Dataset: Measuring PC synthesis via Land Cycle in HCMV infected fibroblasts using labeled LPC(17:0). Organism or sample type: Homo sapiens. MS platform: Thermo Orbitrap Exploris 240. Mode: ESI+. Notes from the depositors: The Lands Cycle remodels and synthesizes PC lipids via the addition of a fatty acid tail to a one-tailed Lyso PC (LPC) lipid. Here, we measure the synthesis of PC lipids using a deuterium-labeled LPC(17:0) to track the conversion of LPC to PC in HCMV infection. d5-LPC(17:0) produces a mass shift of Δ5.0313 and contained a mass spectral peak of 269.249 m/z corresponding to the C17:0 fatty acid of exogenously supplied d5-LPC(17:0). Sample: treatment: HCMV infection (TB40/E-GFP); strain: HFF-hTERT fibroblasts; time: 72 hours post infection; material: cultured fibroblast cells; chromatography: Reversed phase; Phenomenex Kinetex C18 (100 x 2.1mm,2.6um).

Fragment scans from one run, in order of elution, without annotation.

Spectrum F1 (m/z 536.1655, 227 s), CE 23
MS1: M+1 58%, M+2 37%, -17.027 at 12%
101.1006 | 19
262.8488 | 22
281.0510 | 28
284.7072 | 19
299.0614 | 100
321.9073 | 19
371.1473 | 20
415.0370 | 29
439.1819 | 21
457.4229 | 22
477.1075 | 20
503.1077 | 36

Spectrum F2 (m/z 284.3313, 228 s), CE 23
140.9312 | 3
141.1708 | 4
177.8040 | 4
202.9398 | 4
266.2849 | 4
274.0542 | 3
284.3309 | 100

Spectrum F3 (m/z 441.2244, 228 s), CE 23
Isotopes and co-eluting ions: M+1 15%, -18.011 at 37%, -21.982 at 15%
63.9743 | 4
64.8827 | 4
85.9217 | 4
120.9365 | 4
151.1693 | 4
225.7770 | 4
441.2241 | 100

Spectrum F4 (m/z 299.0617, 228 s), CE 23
75.9955 | 42
75.9982 | 38
158.1629 | 42
192.8238 | 46
202.0887 | 75
214.2108 | 42
220.1575 | 47
222.9708 | 39
225.1274 | 73
253.1947 | 48
294.6989 | 59
296.8950 | 45
299.0616 | 100

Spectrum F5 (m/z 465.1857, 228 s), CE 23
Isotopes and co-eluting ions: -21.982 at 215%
99.8653 | 9
103.8587 | 10
195.0031 | 9
228.0741 | 9
246.0486 | 9
261.8383 | 10
345.2349 | 9
365.1338 | 26
394.4636 | 9
406.8633 | 9
439.2066 | 100
465.1854 | 56

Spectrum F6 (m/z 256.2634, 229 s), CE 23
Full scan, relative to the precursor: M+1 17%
256.0683 | 1
256.2633 | 100

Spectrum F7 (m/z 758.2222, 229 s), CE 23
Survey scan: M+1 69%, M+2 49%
80.9481 | 13
149.0451 | 14
167.0558 | 14
221.0847 | 19
225.0434 | 17
239.0956 | 17
281.0509 | 45
299.0617 | 100
341.0186 | 15
355.0697 | 44
359.0280 | 36
415.0367 | 44
429.0888 | 71
503.1075 | 63

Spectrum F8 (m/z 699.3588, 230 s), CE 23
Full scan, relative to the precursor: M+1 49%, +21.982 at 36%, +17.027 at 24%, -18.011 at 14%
73.9790 | 66
79.9312 | 64
80.9478 | 100
238.7752 | 80
257.0186 | 68
295.1061 | 84
388.6579 | 61

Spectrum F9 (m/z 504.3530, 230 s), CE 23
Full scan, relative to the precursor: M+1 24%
114.9758 | 62
181.0952 | 88
231.7664 | 81
262.0571 | 93
299.0617 | 98
416.0380 | 100

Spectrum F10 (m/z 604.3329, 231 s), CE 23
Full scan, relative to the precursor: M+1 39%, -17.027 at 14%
70.8920 | 90
92.9853 | 100
94.9348 | 80
135.0432 | 83
147.1400 | 91
154.8427 | 86
156.8652 | 93
173.1635 | 87
197.8556 | 81

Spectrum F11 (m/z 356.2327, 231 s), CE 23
73.0467 | 15
91.0575 | 11
153.9067 | 7
259.8745 | 6
286.0104 | 15
298.9247 | 9
320.2562 | 100
340.6938 | 7
356.2334 | 15

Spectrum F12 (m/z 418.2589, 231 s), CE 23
80.9997 | 100
286.2105 | 80
328.9556 | 91

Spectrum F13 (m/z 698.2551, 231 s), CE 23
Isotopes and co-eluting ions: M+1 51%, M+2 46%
131.1183 | 44
167.0954 | 47
202.0655 | 67
295.1041 | 100
347.3342 | 49
369.1228 | 66

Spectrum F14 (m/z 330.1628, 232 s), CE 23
330.3368 | 100

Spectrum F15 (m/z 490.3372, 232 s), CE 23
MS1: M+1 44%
83.0658 | 89
126.8709 | 80
294.8828 | 95
357.2670 | 100
395.4616 | 83
464.5488 | 80

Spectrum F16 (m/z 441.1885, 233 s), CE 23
67.9176 | 20
118.1276 | 20
135.8780 | 18
149.1395 | 19
261.9424 | 23
262.7120 | 20
335.2553 | 22
441.1876 | 100

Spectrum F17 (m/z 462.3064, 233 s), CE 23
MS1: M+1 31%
61.0894 | 53
71.9088 | 58
87.9506 | 52
147.1340 | 52
150.0348 | 52
173.1853 | 52
202.0888 | 100
333.9059 | 66

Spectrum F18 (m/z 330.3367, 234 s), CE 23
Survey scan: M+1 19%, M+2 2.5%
330.3366 | 100

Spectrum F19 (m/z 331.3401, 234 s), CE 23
62.9817 | 2
163.1443 | 1
189.7834 | 2
279.2306 | 2
281.3538 | 2
331.3400 | 100

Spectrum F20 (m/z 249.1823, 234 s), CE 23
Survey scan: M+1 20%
54.0077 | 4
63.8950 | 4
135.0201 | 4
159.1758 | 4
249.1829 | 100

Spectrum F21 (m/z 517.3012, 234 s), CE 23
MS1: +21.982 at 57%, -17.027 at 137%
147.9729 | 100
245.8921 | 97
347.6511 | 89
367.3946 | 95

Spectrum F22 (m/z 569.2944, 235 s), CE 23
87.9102 | 32
93.9005 | 26
163.0120 | 39
184.0734 | 100
250.7987 | 26
278.9704 | 26
364.3564 | 28
412.9074 | 32
501.1238 | 36

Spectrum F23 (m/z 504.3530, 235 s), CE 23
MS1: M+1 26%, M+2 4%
90.9769 | 47
100.0549 | 55
149.8540 | 48
184.0732 | 100
214.0154 | 44
480.0792 | 53

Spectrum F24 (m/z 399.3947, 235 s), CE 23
64.9745 | 46
79.9268 | 42
136.9809 | 45
178.0243 | 44
199.0730 | 100
240.1810 | 42
265.8219 | 40
280.0398 | 43
299.1614 | 65
318.6796 | 44

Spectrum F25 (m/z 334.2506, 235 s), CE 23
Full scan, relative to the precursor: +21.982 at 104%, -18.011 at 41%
58.4700 | 96
64.1662 | 93
82.2293 | 77
118.0435 | 86
137.4901 | 100
150.8613 | 78
239.6324 | 91
263.2498 | 81
316.4167 | 80

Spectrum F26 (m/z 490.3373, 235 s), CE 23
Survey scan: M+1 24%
103.0997 | 89
131.8680 | 100
178.2155 | 83
303.7158 | 84

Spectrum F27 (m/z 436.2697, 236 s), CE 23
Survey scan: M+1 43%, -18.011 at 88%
55.0708 | 72
117.1217 | 79
314.0683 | 78
345.3371 | 82
363.1699 | 100

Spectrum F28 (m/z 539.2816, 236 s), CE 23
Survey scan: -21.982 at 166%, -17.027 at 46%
63.0900 | 4
265.9299 | 4
465.2080 | 6
539.2816 | 100

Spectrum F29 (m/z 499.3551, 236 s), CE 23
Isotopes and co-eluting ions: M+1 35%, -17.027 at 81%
184.0732 | 100
222.9364 | 9
263.1799 | 8
291.3151 | 9
499.3533 | 21

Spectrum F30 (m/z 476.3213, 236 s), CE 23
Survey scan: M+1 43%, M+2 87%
55.0227 | 100
58.0585 | 85
176.1367 | 99
367.3854 | 96
393.9512 | 91

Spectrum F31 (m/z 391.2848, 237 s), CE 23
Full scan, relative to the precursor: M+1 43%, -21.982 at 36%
50.2967 | 80
55.7540 | 87
73.3055 | 83
73.4213 | 88
83.8862 | 80
102.1686 | 79
104.1953 | 80
117.2255 | 75
123.2525 | 88
166.6744 | 92
213.3641 | 82
240.2312 | 100
252.3769 | 80

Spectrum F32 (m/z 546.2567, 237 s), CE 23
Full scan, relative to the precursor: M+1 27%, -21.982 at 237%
100.8874 | 2
167.9799 | 3
184.0733 | 3
368.0088 | 2
434.8381 | 2
485.1499 | 2
485.2022 | 5
514.5234 | 2
546.2563 | 100

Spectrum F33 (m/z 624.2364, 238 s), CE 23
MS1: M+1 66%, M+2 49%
113.0904 | 80
174.9714 | 82
239.0945 | 97
295.1036 | 100
318.6691 | 92
339.8771 | 80
425.6630 | 97
523.4467 | 94
543.9212 | 100
606.7068 | 83

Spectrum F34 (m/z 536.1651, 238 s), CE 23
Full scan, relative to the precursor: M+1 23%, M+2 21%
127.8546 | 25
192.8372 | 28
221.0857 | 25
281.0519 | 44
299.0621 | 100
384.1082 | 31
384.6586 | 23
415.0358 | 40
503.1089 | 42

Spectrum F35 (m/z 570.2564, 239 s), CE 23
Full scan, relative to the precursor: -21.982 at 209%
63.0346 | 2
101.8955 | 2
104.0603 | 2
105.8862 | 2
127.1300 | 3
167.9795 | 3
184.0734 | 8
234.1021 | 2
284.8894 | 2
298.3613 | 2
455.7654 | 2
509.2039 | 5
570.2560 | 100

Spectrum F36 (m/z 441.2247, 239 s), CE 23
78.1141 | 4
78.9517 | 4
124.9505 | 4
147.1337 | 4
255.0137 | 4
441.2248 | 100

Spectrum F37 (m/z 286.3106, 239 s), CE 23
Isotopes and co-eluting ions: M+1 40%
54.9202 | 5
131.0510 | 4
141.9283 | 4
286.3105 | 100

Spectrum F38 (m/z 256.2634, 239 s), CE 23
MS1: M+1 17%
256.0693 | 1
256.2635 | 100

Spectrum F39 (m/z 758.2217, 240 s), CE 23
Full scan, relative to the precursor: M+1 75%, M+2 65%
80.9480 | 7
149.0449 | 10
221.0849 | 12
225.0433 | 9
239.0951 | 12
281.0507 | 29
295.1037 | 12
299.0615 | 100
341.0179 | 9
355.0697 | 39
359.0279 | 33
415.0368 | 30
429.0887 | 51
503.1073 | 47

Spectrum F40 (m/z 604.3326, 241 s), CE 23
167.0507 | 23
196.1425 | 25
345.9141 | 23
354.0317 | 22
546.2572 | 100
564.5967 | 25

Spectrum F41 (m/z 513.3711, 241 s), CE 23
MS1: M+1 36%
184.0733 | 100
384.1032 | 3
513.3705 | 11

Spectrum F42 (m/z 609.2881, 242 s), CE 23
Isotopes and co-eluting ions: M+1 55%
187.0354 | 7
239.0958 | 8
355.0699 | 41
413.7904 | 7
415.0299 | 6
548.1800 | 13
563.2266 | 10
564.8458 | 8
577.2626 | 13
609.2886 | 100

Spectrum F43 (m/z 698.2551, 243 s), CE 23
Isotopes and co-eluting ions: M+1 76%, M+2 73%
107.9667 | 56
152.9872 | 49
187.8741 | 38
239.0952 | 100
250.9239 | 47
295.1030 | 79
369.1212 | 79

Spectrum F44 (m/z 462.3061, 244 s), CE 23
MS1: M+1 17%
107.1074 | 81
173.9733 | 75
242.2057 | 79
247.7890 | 82
440.3578 | 100

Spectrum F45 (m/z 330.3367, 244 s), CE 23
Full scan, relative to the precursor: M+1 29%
188.1153 | 1
330.3365 | 100

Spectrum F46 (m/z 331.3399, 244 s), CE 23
62.9816 | 2
187.1999 | 1
331.3399 | 100

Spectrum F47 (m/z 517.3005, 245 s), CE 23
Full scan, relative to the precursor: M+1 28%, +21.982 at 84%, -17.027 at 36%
115.1044 | 83
173.1492 | 92
204.8386 | 89
231.9872 | 100
363.9941 | 86
368.8335 | 88
428.0048 | 91

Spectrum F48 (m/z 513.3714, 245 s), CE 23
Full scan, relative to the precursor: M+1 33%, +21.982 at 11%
121.1313 | 7
148.9635 | 7
155.9285 | 7
184.0734 | 100
185.0767 | 27
312.8153 | 7
404.0270 | 7

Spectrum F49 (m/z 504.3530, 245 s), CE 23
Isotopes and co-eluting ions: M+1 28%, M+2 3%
54.0529 | 30
93.0961 | 30
102.1277 | 81
131.0206 | 33
230.1894 | 33
363.2806 | 69
413.6996 | 33
416.0376 | 45
461.1972 | 100

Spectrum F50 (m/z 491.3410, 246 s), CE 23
110.9684 | 45
118.8451 | 45
129.0402 | 46
141.8988 | 45
160.9746 | 49
258.9707 | 49
334.1489 | 43
350.2766 | 100
360.9079 | 53
408.3347 | 49
413.9568 | 48
416.8273 | 57
420.9957 | 56
469.1820 | 44

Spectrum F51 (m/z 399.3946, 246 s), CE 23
242.8811 | 91
299.1621 | 100
328.7684 | 93

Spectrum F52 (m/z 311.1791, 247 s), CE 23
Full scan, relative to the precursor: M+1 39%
78.1042 | 94
116.0640 | 100
185.8857 | 100

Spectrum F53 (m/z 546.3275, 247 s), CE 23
89.0597 | 37
121.8930 | 39
133.0853 | 45
167.9796 | 82
169.0456 | 31
183.9766 | 39
184.0734 | 100
185.0760 | 38
185.9890 | 48
207.9980 | 44
472.2066 | 40
485.2032 | 71
503.2118 | 40
529.3699 | 31

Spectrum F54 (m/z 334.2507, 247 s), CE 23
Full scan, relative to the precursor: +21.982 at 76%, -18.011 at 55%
62.7730 | 93
87.9818 | 76
101.0982 | 92
176.6295 | 87
217.7873 | 100

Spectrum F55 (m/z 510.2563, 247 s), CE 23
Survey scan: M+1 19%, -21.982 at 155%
60.9524 | 2
68.0904 | 2
80.8979 | 2
102.9271 | 2
167.9793 | 4
184.0733 | 19
185.0768 | 5
278.0717 | 2
477.6982 | 2
510.2567 | 100

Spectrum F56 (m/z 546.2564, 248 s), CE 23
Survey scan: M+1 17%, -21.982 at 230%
123.9523 | 1
148.1086 | 1
167.9797 | 2
177.1130 | 1
184.0733 | 3
200.0641 | 1
304.8914 | 1
336.7692 | 1
388.1160 | 1
403.2327 | 1
485.2030 | 3
529.3724 | 1
546.2561 | 100

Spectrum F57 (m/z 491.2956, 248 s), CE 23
60.0463 | 20
127.0854 | 19
183.0716 | 22
188.9142 | 19
195.9844 | 20
279.0760 | 18
350.2772 | 100

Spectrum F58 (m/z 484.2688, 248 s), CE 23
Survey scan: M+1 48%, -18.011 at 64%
105.0612 | 21
130.9516 | 21
338.2923 | 25
407.7165 | 24
484.2744 | 100

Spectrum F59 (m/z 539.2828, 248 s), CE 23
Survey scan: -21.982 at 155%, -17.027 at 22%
74.8826 | 2
81.9439 | 3
96.0479 | 2
169.1353 | 2
232.1490 | 3
258.8953 | 3
479.1870 | 3
539.2821 | 100

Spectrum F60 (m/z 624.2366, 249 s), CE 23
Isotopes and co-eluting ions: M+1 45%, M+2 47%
114.0707 | 53
119.8811 | 45
210.0073 | 53
239.0952 | 75
295.1032 | 61
345.0126 | 48
485.7901 | 50
502.2927 | 58
563.1396 | 100

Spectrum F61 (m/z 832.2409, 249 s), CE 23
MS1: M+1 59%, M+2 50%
202.0887 | 12
221.0844 | 13
239.0949 | 11
281.0513 | 11
299.0624 | 33
355.0703 | 100
415.0357 | 14
429.0899 | 18
500.4085 | 6
503.1087 | 8

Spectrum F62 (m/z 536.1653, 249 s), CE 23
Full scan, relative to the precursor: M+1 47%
107.0971 | 25
117.0079 | 27
160.9986 | 26
281.0526 | 54
299.0618 | 100
320.9361 | 31
415.0375 | 61

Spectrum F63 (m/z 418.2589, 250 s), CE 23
67.5715 | 71
85.6050 | 77
90.7024 | 78
110.9151 | 73
145.5788 | 80
186.3909 | 100
265.6821 | 74
276.1556 | 85
291.8863 | 74

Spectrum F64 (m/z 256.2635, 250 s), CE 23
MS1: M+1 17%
256.2633 | 100

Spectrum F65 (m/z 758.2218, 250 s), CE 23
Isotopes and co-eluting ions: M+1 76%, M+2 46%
149.0449 | 14
167.0557 | 12
221.0846 | 19
225.0434 | 10
239.0951 | 18
281.0512 | 37
299.0616 | 100
341.0181 | 11
355.0694 | 40
359.0283 | 37
415.0363 | 45
429.0890 | 63
503.1062 | 54
758.2306 | 7

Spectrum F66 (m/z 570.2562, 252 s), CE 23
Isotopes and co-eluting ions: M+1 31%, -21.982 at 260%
69.8908 | 1
167.9797 | 3
184.0728 | 8
317.1212 | 1
332.2490 | 2
335.7323 | 1
346.7358 | 1
385.3389 | 2
429.7401 | 1
509.2038 | 5
510.2565 | 1
570.2564 | 100

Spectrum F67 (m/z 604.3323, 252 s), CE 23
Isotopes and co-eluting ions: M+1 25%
95.0332 | 20
100.9047 | 20
258.8514 | 18
343.2144 | 19
476.8777 | 19
546.2545 | 100

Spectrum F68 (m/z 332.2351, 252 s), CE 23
52.9903 | 69
60.9192 | 69
74.8746 | 86
76.9557 | 73
89.0750 | 85
160.9810 | 100
282.7820 | 75
329.6881 | 72
332.2309 | 94

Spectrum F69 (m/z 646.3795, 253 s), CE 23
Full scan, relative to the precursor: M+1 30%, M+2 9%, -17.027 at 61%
78.0135 | 38
138.8884 | 39
154.8927 | 39
256.8704 | 41
275.1060 | 43
401.6858 | 38
451.6875 | 38
510.2546 | 100
626.6273 | 39

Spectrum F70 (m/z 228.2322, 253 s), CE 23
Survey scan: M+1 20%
88.0758 | 1
228.2321 | 100

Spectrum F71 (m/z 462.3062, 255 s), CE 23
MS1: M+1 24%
51.1041 | 82
51.5300 | 86
52.5908 | 92
55.7831 | 86
56.8673 | 82
57.0914 | 83
57.8657 | 84
70.7149 | 87
90.8515 | 89
96.7223 | 85
121.6010 | 84
157.1727 | 100
238.6278 | 86
245.6344 | 97

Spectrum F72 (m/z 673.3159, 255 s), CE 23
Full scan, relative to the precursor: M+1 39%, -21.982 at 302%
287.1241 | 1
379.1116 | 1
387.1747 | 1
407.1057 | 1
439.1703 | 1
453.1839 | 1
481.1808 | 14
499.1908 | 3
555.2538 | 25
599.2434 | 4
655.3055 | 4
673.3166 | 100

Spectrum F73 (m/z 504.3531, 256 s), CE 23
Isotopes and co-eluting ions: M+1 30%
107.1085 | 16
149.0449 | 19
177.8778 | 19
241.2040 | 17
300.0644 | 21
342.8412 | 16
363.2811 | 51
443.1874 | 55
449.9869 | 16
461.1989 | 100
461.2375 | 16
463.8121 | 18

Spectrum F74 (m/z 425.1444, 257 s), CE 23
223.0239 | 20
249.0029 | 19
267.0138 | 13
281.1362 | 9
295.0084 | 25
365.1936 | 100
369.1527 | 9

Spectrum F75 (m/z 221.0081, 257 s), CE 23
59.0309 | 32
90.9766 | 100
221.0086 | 63

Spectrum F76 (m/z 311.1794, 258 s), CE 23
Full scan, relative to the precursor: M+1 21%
51.9354 | 40
79.9707 | 40
105.0698 | 100
159.7974 | 40
182.1475 | 40
205.9743 | 43
242.1533 | 37
274.1539 | 39
311.1804 | 85

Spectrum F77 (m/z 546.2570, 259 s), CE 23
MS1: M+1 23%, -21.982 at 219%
60.0254 | 1
80.0619 | 1
167.9797 | 2
184.0732 | 6
185.0771 | 1
185.9900 | 1
207.9985 | 1
239.1725 | 1
254.1198 | 1
265.2592 | 1
472.2119 | 1
485.2020 | 4
546.2563 | 100

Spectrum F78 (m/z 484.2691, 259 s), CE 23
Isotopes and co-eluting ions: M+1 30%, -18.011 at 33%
105.9328 | 20
242.8499 | 18
328.2480 | 19
484.2748 | 100

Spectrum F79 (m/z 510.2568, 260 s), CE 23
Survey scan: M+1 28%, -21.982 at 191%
104.1072 | 1
109.9733 | 1
139.9875 | 1
184.0733 | 17
185.0769 | 5
186.0779 | 3
233.1329 | 2
240.0634 | 1
280.2627 | 2
298.2733 | 1
319.9091 | 2
398.2243 | 1
449.2036 | 3
510.2567 | 100

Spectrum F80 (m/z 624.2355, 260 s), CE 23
155.1595 | 25
184.0734 | 100
325.3433 | 23
394.9939 | 24

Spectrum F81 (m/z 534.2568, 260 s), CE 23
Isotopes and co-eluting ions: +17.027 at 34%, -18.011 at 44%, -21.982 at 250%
70.9174 | 2
104.0284 | 2
167.9797 | 3
206.0014 | 2
225.0559 | 2
228.1543 | 2
420.2392 | 2
473.2039 | 2
494.1761 | 2
514.7645 | 2
534.2557 | 100

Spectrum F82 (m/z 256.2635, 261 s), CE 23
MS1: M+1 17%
256.2633 | 100

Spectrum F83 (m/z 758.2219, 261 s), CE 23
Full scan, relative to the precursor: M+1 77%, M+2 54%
149.0451 | 17
221.0852 | 17
225.0436 | 11
239.0954 | 21
281.0509 | 34
299.0617 | 100
341.0186 | 17
355.0697 | 47
359.0280 | 33
415.0359 | 41
429.0884 | 64
503.1067 | 54
673.3173 | 28
758.2236 | 10

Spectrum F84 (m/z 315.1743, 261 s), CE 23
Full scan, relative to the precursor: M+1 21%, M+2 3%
126.9153 | 68
167.9931 | 94
182.9969 | 100

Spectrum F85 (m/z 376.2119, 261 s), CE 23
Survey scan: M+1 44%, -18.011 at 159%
135.0283 | 67
155.9743 | 68
157.1839 | 63
228.1310 | 76
260.0590 | 88
335.0502 | 66
369.0288 | 71
370.4529 | 67
376.2116 | 100

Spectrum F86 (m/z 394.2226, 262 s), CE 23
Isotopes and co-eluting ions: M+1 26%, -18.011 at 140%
65.0198 | 99
75.8408 | 100
241.3484 | 93
317.6298 | 94
390.2765 | 100

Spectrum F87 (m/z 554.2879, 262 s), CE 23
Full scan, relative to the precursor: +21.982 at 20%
85.8695 | 9
108.8472 | 10
116.0225 | 9
220.1277 | 8
267.0137 | 10
295.0077 | 48
309.8464 | 10
313.0192 | 29
364.2816 | 11
364.9549 | 9
370.4407 | 9
413.2680 | 100

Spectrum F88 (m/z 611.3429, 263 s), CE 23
68.9095 | 6
184.0741 | 11
221.0843 | 12
239.0951 | 12
249.0016 | 6
295.0089 | 18
299.0613 | 12
300.0611 | 8
313.0178 | 9
355.0697 | 87
356.0706 | 100
357.0672 | 18
416.0365 | 9
442.1250 | 6

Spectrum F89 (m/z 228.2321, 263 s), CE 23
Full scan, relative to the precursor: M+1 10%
88.0756 | 1
228.2319 | 100

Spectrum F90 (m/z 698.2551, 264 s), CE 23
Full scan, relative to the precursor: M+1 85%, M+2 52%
221.0848 | 53
225.0424 | 64
234.8462 | 43
239.0953 | 80
295.1043 | 100
369.1233 | 83
398.2619 | 40
631.8522 | 47

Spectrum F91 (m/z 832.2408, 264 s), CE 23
173.1129 | 8
221.0840 | 11
239.0948 | 23
281.0507 | 10
299.0623 | 33
351.3703 | 8
355.0699 | 100
373.9059 | 8
415.0376 | 17
418.9951 | 10
429.0892 | 24
503.1108 | 10
